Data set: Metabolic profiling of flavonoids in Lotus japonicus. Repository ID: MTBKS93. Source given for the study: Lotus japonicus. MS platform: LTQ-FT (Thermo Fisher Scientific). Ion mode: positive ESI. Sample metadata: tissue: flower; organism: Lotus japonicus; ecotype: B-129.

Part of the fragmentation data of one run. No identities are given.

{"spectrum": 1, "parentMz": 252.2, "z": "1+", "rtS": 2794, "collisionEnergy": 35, "msms": [[207.1, 100], [208.0, 9], [175.1, 8], [243.1, 3], [195.0, 3], [173.1, 3], [235.1, 3], [174.3, 2]]}

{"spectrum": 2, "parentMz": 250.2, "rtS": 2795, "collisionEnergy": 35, "msms": [[173.0, 100], [115.1, 33], [117.0, 11], [174.1, 11], [175.1, 7], [101.1, 6], [231.1, 5], [116.2, 2]]}

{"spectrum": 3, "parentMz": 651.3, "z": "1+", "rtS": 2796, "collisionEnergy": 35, "msms": [[619.2, 100], [494.2, 57], [620.2, 32], [495.1, 15], [436.2, 13], [462.0, 9], [480.0, 9], [601.2, 7], [615.1, 6], [633.1, 6], [591.2, 5], [437.2, 5], [337.2, 4], [463.2, 4], [583.2, 3], [575.2, 3], [559.3, 2], [602.2, 2]]}

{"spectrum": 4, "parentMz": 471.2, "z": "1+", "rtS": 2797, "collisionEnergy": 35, "msms": [[309.2, 100], [259.1, 42], [203.1, 16], [310.2, 15], [453.5, 8], [291.2, 5], [439.6, 3], [260.1, 2], [185.1, 2], [430.0, 2]]}

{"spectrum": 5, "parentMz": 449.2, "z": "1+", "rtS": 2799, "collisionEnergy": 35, "msms": [[287.0, 100], [303.1, 83], [431.0, 31], [432.1, 15], [430.1, 14], [439.3, 12], [304.2, 11], [393.1, 10], [345.1, 10], [288.1, 9], [438.7, 9], [387.1, 9], [413.3, 9], [440.2, 7], [433.3, 7], [412.4, 7], [269.2, 7], [289.1, 6], [338.1, 6], [368.2, 5], [329.2, 5], [417.1, 5], [434.3, 5], [324.4, 5], [323.2, 4], [327.3, 4], [349.2, 4], [346.3, 4], [266.3, 4], [317.2, 4], [360.0, 4], [391.9, 3], [207.1, 3], [425.1, 3], [341.0, 3], [406.2, 3]]}

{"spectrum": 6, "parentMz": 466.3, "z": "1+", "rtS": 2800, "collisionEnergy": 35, "msms": [[431.1, 100], [413.2, 33], [448.9, 24], [269.2, 17], [303.2, 7], [448.2, 5]]}

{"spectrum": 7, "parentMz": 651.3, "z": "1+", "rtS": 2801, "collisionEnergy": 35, "msms": [[619.2, 100], [494.1, 64], [620.3, 31], [436.2, 15], [495.1, 13], [462.1, 12], [480.0, 9], [601.1, 7], [615.1, 6], [633.0, 5], [591.2, 5], [583.2, 4], [337.2, 3], [463.1, 3], [437.3, 3], [602.2, 3], [559.1, 2], [481.0, 2], [575.3, 2], [616.2, 2]]}

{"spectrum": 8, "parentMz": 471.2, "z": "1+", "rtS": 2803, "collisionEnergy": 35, "msms": [[309.2, 100], [259.0, 31], [203.1, 20], [310.2, 14], [291.2, 7], [185.1, 4], [260.2, 3], [236.4, 3], [453.3, 2]]}

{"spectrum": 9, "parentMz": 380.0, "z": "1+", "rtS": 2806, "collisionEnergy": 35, "msms": [[312.0, 100], [311.0, 42], [310.0, 17], [312.9, 13]]}

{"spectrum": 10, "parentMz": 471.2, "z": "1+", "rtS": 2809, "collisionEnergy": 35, "msms": [[309.2, 100], [259.2, 27], [310.2, 17], [203.1, 12], [291.1, 6], [453.2, 6], [235.2, 3], [260.2, 3], [413.1, 3], [434.8, 3], [427.3, 2], [388.7, 2]]}

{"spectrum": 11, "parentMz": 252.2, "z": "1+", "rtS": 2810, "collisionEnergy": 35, "msms": [[207.1, 100], [175.1, 9], [208.1, 9], [243.1, 6], [231.4, 6], [233.2, 4], [234.2, 4], [174.1, 4], [235.1, 3], [195.2, 3], [173.0, 3], [243.9, 3], [210.2, 2], [115.0, 2]]}

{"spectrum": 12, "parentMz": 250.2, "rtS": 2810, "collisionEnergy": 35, "msms": [[173.0, 100], [115.0, 31], [174.0, 12], [117.1, 11], [175.1, 6], [101.0, 5], [231.1, 4], [116.1, 3]]}

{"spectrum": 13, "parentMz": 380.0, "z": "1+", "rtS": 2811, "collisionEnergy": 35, "msms": [[312.0, 100], [311.1, 52], [310.0, 19], [313.0, 12]]}

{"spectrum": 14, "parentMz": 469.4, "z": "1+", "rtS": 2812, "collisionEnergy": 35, "msms": [[309.2, 100], [235.2, 30], [259.1, 29], [203.1, 14], [451.1, 11], [291.2, 6], [426.5, 4], [185.1, 4], [429.2, 4], [423.2, 4], [392.9, 4], [452.0, 3], [450.0, 3], [433.2, 3], [379.7, 2], [410.2, 2], [459.0, 2], [371.5, 2], [388.5, 2], [394.9, 2], [421.1, 2], [231.0, 2]]}

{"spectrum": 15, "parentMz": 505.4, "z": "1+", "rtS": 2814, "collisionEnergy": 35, "msms": [[463.1, 100], [271.3, 57], [342.1, 47], [461.2, 44], [487.2, 35], [486.1, 27], [459.3, 20], [488.2, 17], [343.2, 14], [325.1, 13], [390.6, 13], [385.0, 13], [444.5, 12], [468.4, 12], [403.1, 11], [469.2, 11], [438.1, 10], [473.2, 9], [215.2, 8], [460.5, 8], [398.2, 8], [287.1, 8], [414.4, 8], [425.4, 7], [221.1, 7], [341.2, 7], [445.3, 7], [419.1, 7], [485.3, 7], [421.2, 6], [358.6, 6], [257.2, 6], [426.8, 6], [494.9, 6], [489.4, 6], [203.2, 6]]}

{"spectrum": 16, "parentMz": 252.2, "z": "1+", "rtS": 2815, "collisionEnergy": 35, "msms": [[207.1, 100], [208.1, 9], [175.0, 7], [231.1, 5], [174.1, 4], [173.1, 3], [233.0, 3], [195.0, 2], [117.0, 2], [236.2, 2], [115.0, 2], [116.0, 2], [235.2, 2]]}

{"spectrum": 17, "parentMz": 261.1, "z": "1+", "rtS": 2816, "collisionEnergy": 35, "msms": [[98.0, 100], [261.3, 37], [242.1, 30], [239.8, 15], [99.1, 11], [144.1, 11], [140.2, 9], [243.1, 9], [244.1, 8], [126.1, 6], [122.1, 5], [204.3, 5], [162.1, 5], [245.0, 5], [219.1, 4], [215.1, 4], [220.0, 4], [145.0, 3], [224.1, 3], [180.2, 3], [118.0, 2], [224.9, 2], [127.2, 2], [185.9, 2], [100.0, 2], [214.2, 2], [128.1, 2], [97.4, 2], [248.5, 2]]}

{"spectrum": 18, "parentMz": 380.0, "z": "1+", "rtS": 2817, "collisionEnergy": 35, "msms": [[311.9, 100], [311.0, 39], [310.1, 17], [312.9, 14]]}

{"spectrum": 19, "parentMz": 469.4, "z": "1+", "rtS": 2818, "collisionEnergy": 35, "msms": [[309.2, 100], [451.0, 71], [235.3, 49], [423.1, 44], [449.9, 31], [259.2, 29], [203.0, 23], [424.2, 22], [427.1, 21], [452.4, 20], [451.8, 20], [336.0, 18], [425.2, 17], [443.5, 16], [426.1, 14], [307.1, 14], [311.2, 13], [381.9, 13], [408.3, 13], [432.4, 12], [413.3, 12], [433.2, 11], [460.8, 11], [393.8, 11], [459.2, 10], [289.0, 10], [379.0, 9], [380.0, 9], [448.8, 9], [321.0, 9], [459.8, 8], [434.1, 8], [415.4, 8], [386.8, 8], [428.5, 8], [308.1, 8]]}

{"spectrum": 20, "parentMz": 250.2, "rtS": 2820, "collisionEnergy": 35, "msms": [[173.0, 100], [115.0, 32], [117.0, 12], [174.1, 12], [175.0, 8], [231.1, 6], [101.0, 6], [116.0, 3], [133.2, 2], [191.1, 2]]}

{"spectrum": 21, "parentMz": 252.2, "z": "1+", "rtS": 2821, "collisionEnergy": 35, "msms": [[207.1, 100], [175.0, 9], [208.2, 7], [173.1, 5], [174.0, 4], [195.1, 3], [235.1, 3], [233.3, 2], [211.1, 2], [117.1, 2]]}

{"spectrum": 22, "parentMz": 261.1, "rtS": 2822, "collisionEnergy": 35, "msms": [[98.0, 100], [261.1, 36], [242.1, 34], [243.2, 13], [140.2, 10], [244.1, 9], [214.3, 8], [99.1, 8], [144.1, 7], [219.0, 6], [239.5, 5], [225.5, 4], [226.3, 4], [118.1, 4], [221.0, 4], [126.1, 3], [212.0, 3], [142.2, 3], [127.0, 3], [100.1, 3], [144.8, 2], [162.1, 2], [122.0, 2]]}

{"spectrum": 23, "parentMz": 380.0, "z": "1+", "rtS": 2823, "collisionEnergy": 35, "msms": [[311.9, 100], [311.0, 47], [309.9, 19], [312.9, 13]]}

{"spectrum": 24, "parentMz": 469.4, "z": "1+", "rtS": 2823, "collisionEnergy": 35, "msms": [[235.1, 100], [451.1, 73], [309.2, 48], [425.1, 37], [450.3, 31], [453.3, 29], [423.2, 26], [203.2, 23], [424.2, 22], [433.1, 21], [458.7, 21], [233.3, 21], [426.1, 20], [452.1, 20], [427.0, 20], [459.8, 19], [306.2, 19], [366.5, 19], [441.5, 18], [382.2, 18], [411.8, 17], [430.5, 16], [428.2, 16], [323.2, 16], [185.1, 14], [329.2, 14], [383.2, 14], [377.8, 14], [380.2, 14], [405.1, 13], [375.6, 12], [387.9, 12], [460.8, 12], [387.0, 11], [440.8, 11], [289.2, 10]]}

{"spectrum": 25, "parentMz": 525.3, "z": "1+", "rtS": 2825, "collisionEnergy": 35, "msms": [[363.0, 100], [345.3, 57], [507.1, 21], [327.3, 11]]}

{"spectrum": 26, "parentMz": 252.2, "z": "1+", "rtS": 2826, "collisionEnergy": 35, "msms": [[207.1, 100], [208.1, 8], [175.1, 7], [173.9, 5], [172.9, 3], [235.1, 3], [195.0, 2], [232.9, 2]]}

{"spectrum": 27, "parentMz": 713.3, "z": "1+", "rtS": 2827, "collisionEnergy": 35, "msms": [[518.9, 100], [536.9, 99], [501.0, 51], [289.1, 48], [694.9, 26], [271.1, 25], [483.1, 22], [465.2, 16], [676.9, 14], [536.3, 10], [253.1, 8], [693.1, 7], [659.1, 7], [535.0, 7], [469.3, 7], [500.3, 5], [447.2, 4], [485.2, 4], [694.0, 4], [439.3, 4], [487.4, 4], [676.2, 4], [538.1, 3], [464.3, 3], [553.5, 3], [671.4, 3], [235.3, 3], [551.2, 3], [547.0, 3], [696.2, 3], [217.2, 3], [697.2, 3], [651.1, 2], [379.2, 2], [424.9, 2], [373.1, 2]]}

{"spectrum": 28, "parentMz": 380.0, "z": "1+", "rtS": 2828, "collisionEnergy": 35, "msms": [[311.9, 100], [311.0, 45], [309.9, 35], [313.0, 12]]}

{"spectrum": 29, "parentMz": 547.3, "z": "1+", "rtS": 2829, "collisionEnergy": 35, "msms": [[385.3, 100], [386.4, 21], [530.3, 10], [529.3, 9], [367.6, 8], [259.1, 8], [503.1, 6], [284.5, 5], [283.4, 5], [501.8, 5], [282.2, 4], [486.4, 4], [461.2, 3], [427.1, 3], [457.0, 2], [272.4, 2], [492.3, 2]]}

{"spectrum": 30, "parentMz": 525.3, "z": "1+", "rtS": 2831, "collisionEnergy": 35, "msms": [[363.0, 100], [345.3, 61], [507.2, 22], [327.3, 13]]}

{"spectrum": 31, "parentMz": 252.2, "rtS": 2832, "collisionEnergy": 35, "msms": [[207.1, 100], [175.1, 8], [208.1, 8], [173.1, 5], [174.1, 3], [235.3, 3], [233.1, 2]]}

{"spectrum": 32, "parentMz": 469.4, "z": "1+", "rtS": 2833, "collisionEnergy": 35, "msms": [[451.0, 100], [235.2, 79], [289.1, 40], [452.1, 30], [450.1, 25], [433.1, 22], [425.2, 20], [323.0, 18], [309.1, 18], [427.2, 15], [221.1, 15], [423.2, 12], [460.3, 11], [432.2, 11], [337.2, 10], [290.2, 9], [369.3, 9], [459.2, 8], [389.0, 8], [297.1, 8], [426.2, 8], [311.4, 8], [365.3, 8], [368.5, 7], [288.3, 7], [382.1, 7], [446.2, 7], [259.2, 7], [418.2, 7], [409.1, 7], [458.4, 7], [387.1, 6], [397.2, 6], [434.0, 6], [415.1, 6], [453.0, 6]]}

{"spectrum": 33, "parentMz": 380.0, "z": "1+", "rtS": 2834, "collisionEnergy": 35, "msms": [[311.9, 100], [311.0, 42], [310.0, 17], [313.0, 12]]}

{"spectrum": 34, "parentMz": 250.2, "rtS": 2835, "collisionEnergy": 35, "msms": [[173.0, 100], [114.9, 32], [117.0, 12], [174.2, 10], [175.0, 6], [231.0, 5], [101.0, 5], [116.0, 2]]}

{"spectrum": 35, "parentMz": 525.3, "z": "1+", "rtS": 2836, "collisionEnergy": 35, "msms": [[363.1, 100], [345.2, 63], [507.2, 28], [327.4, 11], [481.2, 4]]}

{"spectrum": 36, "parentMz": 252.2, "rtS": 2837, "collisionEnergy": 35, "msms": [[207.1, 100], [208.1, 9], [175.0, 9], [233.0, 4], [174.0, 4], [173.1, 4], [195.2, 3], [235.2, 3], [234.1, 2]]}

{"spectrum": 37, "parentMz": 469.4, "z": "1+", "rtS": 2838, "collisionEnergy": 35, "msms": [[451.0, 100], [235.3, 88], [450.1, 54], [425.2, 41], [423.1, 37], [452.1, 31], [309.3, 26], [203.3, 23], [432.9, 23], [221.3, 21], [424.1, 19], [289.3, 19], [459.5, 19], [306.2, 18], [432.1, 18], [447.2, 16], [310.9, 14], [460.5, 14], [328.4, 13], [453.2, 13], [458.7, 12], [422.3, 11], [327.1, 11], [409.2, 11], [325.4, 11], [387.8, 11], [337.2, 10], [290.2, 10], [444.9, 10], [412.4, 10], [308.5, 10], [356.4, 9], [413.2, 9], [370.9, 9], [437.4, 9], [307.1, 9]]}

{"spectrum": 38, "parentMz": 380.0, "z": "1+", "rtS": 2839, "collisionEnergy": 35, "msms": [[311.9, 100], [310.9, 41], [310.0, 17], [313.0, 12], [235.2, 3]]}

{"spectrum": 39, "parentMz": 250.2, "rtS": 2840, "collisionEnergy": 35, "msms": [[172.9, 100], [115.0, 31], [117.1, 10], [174.0, 9], [174.9, 8], [231.0, 6], [101.0, 5], [116.2, 3]]}

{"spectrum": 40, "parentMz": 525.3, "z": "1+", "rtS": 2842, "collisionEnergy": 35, "msms": [[363.0, 100], [345.2, 75], [507.2, 47], [327.4, 14], [481.2, 5], [506.6, 4], [482.9, 2]]}
